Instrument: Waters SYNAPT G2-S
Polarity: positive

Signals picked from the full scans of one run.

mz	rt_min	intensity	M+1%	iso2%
347.1807	9.02	8.2e2	-	-
351.1411	9.02	5.7e2	-	-
826.4996	9.02	4.1e2	-	-
351.0990	9.10	1.1e3	-	-
101.0714	9.10	8.7e2	-	-
255.0907	9.10	8.5e2	-	-
349.0903	9.10	3.5e2	-	-
279.6855	9.15	1.0e3	-	-
483.2186	9.15	8.9e2	-	-
195.1859	9.15	5.6e2	-	-
417.0367	9.15	5.3e2	-	-
253.1899	9.15	4.7e2	-	-
538.1618	9.15	4.2e2	-	-
146.0937	9.15	4.1e2	-	-
139.1231	9.15	3.4e2	-	-
721.5013	9.21	8.1e2	-	-
203.1399	9.21	7.5e2	-	-
439.1919	9.21	6.9e2	-	-
283.0489	9.21	6.0e2	-	-
241.1194	9.21	4.6e2	-	-
224.1649	9.21	4.6e2	-	-
135.0446	9.21	4.2e2	-	-
290.1740	9.21	3.9e2	-	-
369.3849	9.21	3.8e2	-	-
168.0473	9.21	3.7e2	-	-
489.3157	9.21	3.7e2	-	-
327.0781	9.21	2.9e2	-	-
150.1126	9.29	1.1e3	-	-
178.1074	9.29	1.0e3	-	-
226.1438	9.29	9.6e2	-	-
168.1024	9.29	8.1e2	-	-
280.1886	9.29	8.0e2	-	-
110.0719	9.29	7.0e2	-	-
381.2514	9.29	6.8e2	-	-
103.9559	9.29	6.8e2	-	-
371.2258	9.29	6.8e2	-	-
138.0554	9.29	6.3e2	-	-
238.1802	9.29	5.1e2	-	-
221.0838	9.29	4.8e2	-	-
208.1326	9.29	4.3e2	-	-
239.1479	9.29	4.3e2	-	-
294.2084	9.29	4.1e2	-	-
801.2400	9.29	3.7e2	-	-
283.1777	9.29	3.6e2	-	-
204.1224	9.29	3.6e2	-	-
751.2342	9.29	3.4e2	-	-
309.2168	9.35	8.5e2	-	-
207.0320	9.35	7.8e2	-	-
237.1952	9.35	7.6e2	-	-
416.0378	9.35	7.2e2	-	-
318.1915	9.35	7.1e2	-	-
310.1761	9.35	6.8e2	-	-
512.4124	9.35	6.4e2	-	-
503.1065	9.35	6.1e2	-	-
297.2152	9.35	5.3e2	-	-
286.3096	9.35	5.3e2	-	-
219.1879	9.35	5.0e2	-	-
371.0638	9.35	5.0e2	-	-
511.2952	9.35	4.8e2	-	-
242.2834	9.35	4.4e2	-	-
251.1406	9.35	4.2e2	-	-
348.1570	9.35	4.2e2	-	-
281.1866	9.35	4.1e2	-	-
181.1343	9.35	4.1e2	-	-
324.9848	9.35	3.7e2	-	-
663.4526	9.43	1.1e3	-	-
375.0981	9.43	1.1e3	-	-
294.2047	9.43	9.1e2	-	-
206.1524	9.43	8.4e2	-	-
138.0920	9.43	8.2e2	-	-
296.2935	9.43	7.7e2	-	-
266.9986	9.43	6.2e2	-	-
116.0711	9.43	5.7e2	-	-
163.0749	9.43	4.5e2	-	-
257.1879	9.43	4.2e2	-	-
129.1030	9.43	3.7e2	-	-
802.2454	9.43	3.6e2	-	-
101.0605	9.43	3.1e2	-	-
400.9827	9.43	2.8e2	-	-
689.2032	9.49	4.6e2	-	-
103.0759	9.49	3.5e2	-	-
251.0486	9.49	3.4e2	-	-
162.3469	9.57	9.6e2	-	-
283.1746	9.57	5.1e2	-	-
613.1863	9.57	4.7e2	-	-
306.3062	9.57	4.6e2	-	-
112.8966	9.57	3.2e2	-	-
237.2321	9.57	2.6e2	-	-
162.4846	9.63	8.7e2	-	-
163.0966	9.63	5.4e2	-	-
487.5054	9.63	3.0e2	-	-
162.0867	9.68	8.2e2	-	-
240.0893	9.68	5.3e2	-	-
152.0707	9.68	5.1e2	-	-
163.4372	9.68	5.0e2	-	-
162.5404	9.68	3.7e2	-	-
343.0167	9.68	3.5e2	-	-
520.3330	9.68	3.5e2	-	-
388.3921	9.68	2.7e2	-	-
751.2255	9.76	8.3e2	-	-
348.3244	9.76	6.1e2	-	-
477.2982	9.76	4.8e2	-	-
222.1332	9.76	4.5e2	-	-
431.0859	9.76	3.4e2	-	-
246.0806	9.82	9.2e2	-	-
357.0664	9.82	9.1e2	-	-
326.9655	9.82	6.9e2	-	-
178.1077	9.82	6.6e2	-	-
371.1001	9.82	6.2e2	-	-
564.3558	9.82	3.3e2	-	-
297.0219	9.90	9.7e2	-	-
837.2447	9.90	7.5e2	-	-
290.1729	9.90	6.9e2	-	-
417.0376	9.90	6.8e2	-	-
209.2011	9.90	5.2e2	-	-
248.1484	9.90	4.9e2	-	-
187.1266	9.90	3.4e2	-	-
614.1783	9.90	3.4e2	-	-
388.2539	9.90	3.0e2	-	-
173.1290	9.96	1.0e3	-	-
282.0540	9.96	8.8e2	-	-
346.3104	9.96	6.5e2	-	-
175.1440	9.96	5.3e2	-	-
430.0868	9.96	5.2e2	-	-
230.0965	9.96	4.8e2	-	-
268.9774	9.96	4.2e2	-	-
280.1728	9.96	4.1e2	-	-
407.3364	9.96	3.3e2	-	-
193.1259	9.96	3.3e2	-	-
343.2950	10.04	7.7e2	-	-
801.2410	10.04	7.5e2	-	-
104.0712	10.04	6.6e2	-	-
371.3261	10.04	4.6e2	-	-
550.3415	10.04	4.5e2	-	-
294.1543	10.04	3.9e2	-	-
105.0340	10.04	2.8e2	-	-
224.9867	10.10	1.1e3	-	-
177.1119	10.10	6.5e2	-	-
800.2457	10.10	6.5e2	-	-
186.1064	10.10	6.4e2	-	-
170.1372	10.10	5.2e2	-	-
324.3248	10.10	4.7e2	-	-
600.4654	10.10	3.9e2	-	-
274.1855	10.15	1.1e3	-	-
145.0975	10.15	1.1e3	-	-
130.0978	10.15	9.0e2	-	-
148.0970	10.15	5.4e2	-	-
158.0942	10.15	5.4e2	-	-
399.2496	10.15	4.3e2	-	-
118.0655	10.15	3.3e2	-	-
180.1024	10.15	3.0e2	-	-
240.2684	10.23	1.1e3	-	-
226.1430	10.23	9.3e2	-	-
177.0036	10.23	8.4e2	-	-
138.9515	10.23	7.7e2	-	-
139.0507	10.23	6.7e2	-	-
144.0477	10.23	6.2e2	-	-
111.0556	10.23	6.1e2	-	-
195.1577	10.23	5.1e2	-	-
307.1997	10.23	4.9e2	-	-
556.4390	10.23	4.8e2	-	-
323.1928	10.23	4.8e2	-	-
267.0023	10.23	4.8e2	-	-
140.9672	10.23	4.6e2	-	-
159.1129	10.23	4.1e2	-	-
154.0866	10.23	4.0e2	-	-
164.0918	10.23	3.8e2	-	-
287.1593	10.23	3.7e2	-	-
166.0872	10.23	3.3e2	-	-
134.0717	10.23	3.3e2	-	-
151.0978	10.23	3.1e2	-	-
302.1585	10.29	1.1e3	-	-
180.9983	10.29	7.9e2	-	-
613.1800	10.29	7.6e2	-	-
322.2116	10.29	7.0e2	-	-
280.0962	10.29	6.1e2	-	-
324.9860	10.29	4.7e2	-	-
111.0922	10.29	4.2e2	-	-
149.0601	10.29	4.1e2	-	-
432.2790	10.29	3.3e2	-	-
208.1333	10.29	3.0e2	-	-
170.1273	10.29	2.9e2	-	-
160.9009	10.37	1.2e3	-	-
178.0592	10.37	1.1e3	-	-
125.1103	10.37	5.3e2	-	-
764.2148	10.37	4.7e2	-	-
251.1754	10.37	4.0e2	-	-
177.1040	10.37	3.9e2	-	-
415.2540	10.37	3.6e2	-	-
173.9885	10.37	3.5e2	-	-
166.1595	10.37	3.5e2	-	-
191.0763	10.43	7.6e2	-	-
536.1668	10.43	7.2e2	-	-
297.0459	10.43	5.4e2	-	-
129.0545	10.43	5.4e2	-	-
275.1059	10.43	3.9e2	-	-
225.1964	10.43	3.3e2	-	-
316.9201	10.51	1.2e3	-	-
290.8833	10.51	1.0e3	-	-
217.1544	10.51	9.3e2	-	-
200.0401	10.51	8.0e2	-	-
359.2389	10.51	6.9e2	-	-
400.9830	10.51	3.6e2	-	-
305.1578	10.57	1.1e3	-	-
356.8554	10.57	8.1e2	-	-
315.1779	10.57	7.2e2	-	-
396.8481	10.57	7.0e2	-	-
335.1672	10.57	6.1e2	-	-
159.0771	10.57	6.1e2	-	-
423.2199	10.57	6.0e2	-	-
506.3115	10.57	3.2e2	-	-
203.1397	10.63	8.1e2	-	-
429.3169	10.63	5.8e2	-	-
349.1819	10.63	5.7e2	-	-
538.1621	10.63	5.2e2	-	-
259.2814	10.63	4.8e2	-	-
467.2451	10.63	4.4e2	-	-
215.1253	10.63	3.4e2	-	-
104.9928	10.71	1.0e3	-	-
364.1202	10.71	8.5e2	-	-
379.1928	10.71	6.0e2	-	-
305.0840	10.71	5.3e2	-	-
223.0630	10.71	4.9e2	-	-
261.0361	10.71	4.9e2	-	-
365.1349	10.76	9.2e2	-	-
206.1190	10.76	8.9e2	-	-
203.0529	10.76	5.1e2	-	-
413.2652	10.84	1.2e3	36	-
252.1699	10.84	1.0e3	-	-
335.1247	10.84	7.7e2	-	-
417.0322	10.84	6.4e2	-	-
430.0870	10.84	3.8e2	-	-
179.0352	10.84	3.3e2	-	-
331.2079	10.90	1.2e3	-	-
130.0868	10.90	1.1e3	-	-
250.1279	10.90	8.3e2	-	-
375.1987	10.90	8.0e2	-	-
688.2067	10.90	6.7e2	-	-
264.0386	10.90	6.4e2	-	-
132.0777	10.90	6.1e2	-	-
229.1188	10.90	5.3e2	-	-
371.2363	10.90	5.1e2	-	-
231.2515	10.90	4.8e2	-	-
297.0462	10.90	4.4e2	-	-
275.1086	10.90	4.0e2	-	-
236.1643	10.90	3.8e2	-	-
515.5344	10.90	3.6e2	-	-
462.2906	10.90	2.8e2	-	-
688.1852	10.98	7.6e2	-	-
195.1121	10.98	6.4e2	-	-
800.2505	10.98	5.0e2	-	-
219.1871	10.98	4.5e2	-	-
233.1649	10.98	3.3e2	-	-
550.3419	10.98	2.5e2	-	-
401.2378	11.04	8.2e2	-	-
310.1488	11.04	8.2e2	-	-
556.4410	11.04	4.2e2	-	-
600.4652	11.04	3.4e2	-	-
206.6534	11.10	5.9e2	-	-
239.1495	11.10	4.6e2	-	-
209.9147	11.10	4.5e2	-	-
506.2756	11.10	4.1e2	-	-
337.1026	11.10	3.9e2	-	-
209.0114	11.10	2.9e2	-	-
343.2951	11.18	7.4e2	-	-
371.0632	11.18	6.6e2	-	-
248.1632	11.18	5.1e2	-	-
164.0913	11.18	3.3e2	-	-
536.1652	11.24	1.1e3	-	-
207.0320	11.24	9.6e2	-	-
416.0366	11.24	6.4e2	-	-
135.0809	11.24	6.0e2	-	-
675.7695	11.24	4.3e2	-	-
170.1186	11.24	4.2e2	-	-
353.1896	11.24	2.9e2	-	-
145.1009	11.24	2.8e2	-	-
664.7822	11.32	1.1e3	40	-
266.1228	11.32	1.1e3	-	-
751.2195	11.32	7.7e2	61	-
722.5074	11.32	7.4e2	-	-
407.2289	11.32	5.5e2	-	-
457.2701	11.32	4.1e2	-	-
154.1231	11.32	4.0e2	-	-
324.9854	11.32	2.9e2	-	-
247.1804	11.32	2.7e2	-	-
226.1439	11.37	1.2e3	-	-
160.9013	11.37	1.1e3	-	-
194.8864	11.37	8.2e2	-	-
221.0844	11.37	5.4e2	-	-
192.1377	11.37	4.9e2	-	-
441.2961	11.37	4.9e2	-	-
459.4710	11.37	3.4e2	-	-
133.1028	11.37	2.6e2	-	-
586.1713	11.45	1.1e3	-	-
356.1906	11.45	1.0e3	-	-
176.8755	11.45	7.3e2	-	-
195.1565	11.45	6.4e2	-	-
235.9126	11.45	5.6e2	-	-
763.2015	11.45	5.2e2	-	-
369.3826	11.45	4.3e2	-	-
710.1998	11.45	3.9e2	-	-
262.1799	11.45	3.5e2	-	-
152.0709	11.45	3.3e2	-	-
165.0907	11.45	3.3e2	-	-
217.9989	11.45	3.0e2	-	-
676.2670	11.45	3.0e2	-	-
171.1141	11.45	2.7e2	-	-
151.0972	11.45	2.6e2	-	-
283.0465	11.51	1.1e3	-	-
327.2002	11.51	9.3e2	-	-
297.1443	11.51	9.2e2	-	-
340.1957	11.51	7.3e2	-	-
283.1701	11.51	5.0e2	-	-
170.1294	11.51	4.6e2	-	-
168.0477	11.51	4.4e2	-	-
163.0751	11.51	4.3e2	-	-
177.1255	11.51	3.7e2	-	-
122.9805	11.51	2.9e2	-	-
665.2845	11.57	8.2e2	-	-
354.1741	11.57	7.1e2	-	-
248.1598	11.57	5.1e2	-	-
614.1764	11.57	4.4e2	-	-
225.1956	11.57	4.3e2	-	-
222.1690	11.57	4.0e2	-	-
683.7595	11.57	4.0e2	-	-
400.9836	11.57	3.9e2	-	-
164.1073	11.57	2.9e2	-	-
282.1542	11.65	8.8e2	-	-
476.3068	11.65	6.4e2	-	-
343.0144	11.65	4.9e2	-	-
158.9597	11.71	6.6e2	-	-
325.2121	11.71	5.7e2	-	-
214.1350	11.71	5.4e2	-	-
310.1493	11.71	4.8e2	-	-
182.1177	11.71	4.6e2	-	-
238.1806	11.71	4.5e2	-	-
228.1030	11.71	4.1e2	-	-
184.1692	11.71	3.8e2	-	-
264.1966	11.71	3.7e2	-	-
506.3122	11.71	3.1e2	-	-
462.2854	11.71	2.7e2	-	-
503.1041	11.79	5.4e2	-	-
371.1006	11.79	5.1e2	-	-
430.2413	11.79	3.8e2	-	-
253.1443	11.79	3.5e2	-	-
313.1833	11.79	3.4e2	-	-
489.2907	11.79	3.4e2	-	-
293.1721	11.79	3.3e2	-	-
191.0190	11.79	3.2e2	-	-
305.1863	11.79	3.2e2	-	-
306.1677	11.79	2.6e2	-	-
446.1331	11.85	5.1e2	-	-
119.0889	11.85	4.6e2	-	-
307.1579	11.85	3.5e2	-	-
281.1833	11.85	3.0e2	-	-
275.1093	11.85	3.0e2	-	-
171.9772	11.85	2.8e2	-	-
384.2225	11.85	2.7e2	-	-
252.1949	11.92	7.1e2	-	-
210.1847	11.92	5.2e2	-	-
178.1224	11.92	3.8e2	-	-
280.1386	11.92	3.7e2	-	-
292.1915	11.92	3.6e2	-	-
381.2494	11.92	3.5e2	-	-
417.0314	11.92	3.3e2	-	-
786.6000	11.92	2.3e2	-	-
764.2117	11.98	4.5e2	-	-
236.1477	11.98	4.3e2	-	-
251.0388	11.98	4.3e2	-	-
693.1783	11.98	4.1e2	-	-
175.1332	11.98	4.0e2	-	-
187.1260	11.98	3.4e2	-	-
347.3134	11.98	2.9e2	-	-
294.2056	12.04	5.8e2	-	-
272.1707	12.04	5.7e2	-	-
322.2119	12.04	5.5e2	-	-
296.1697	12.12	9.9e2	-	-
480.7759	12.12	5.9e2	-	-
214.2526	12.12	5.8e2	-	-
283.0100	12.12	4.9e2	-	-
268.9774	12.12	4.6e2	-	-
211.9127	12.12	4.0e2	-	-
261.1292	12.12	3.8e2	-	-
309.2165	12.18	9.5e2	-	-
429.2390	12.18	8.3e2	-	-
401.2334	12.18	5.9e2	-	-
187.1442	12.18	4.2e2	-	-
183.1145	12.18	3.5e2	-	-
118.0655	12.18	3.5e2	-	-
209.0117	12.18	3.4e2	-	-
506.3207	12.18	3.0e2	-	-
564.3585	12.18	2.6e2	-	-
206.0348	12.26	7.9e2	-	-
357.0682	12.26	7.6e2	-	-
399.2497	12.26	4.9e2	-	-
112.8961	12.26	3.4e2	-	-
430.1653	12.26	2.2e2	-	-
354.2839	12.32	5.6e2	-	-
139.1232	12.32	5.2e2	-	-
196.1330	12.32	2.5e2	-	-
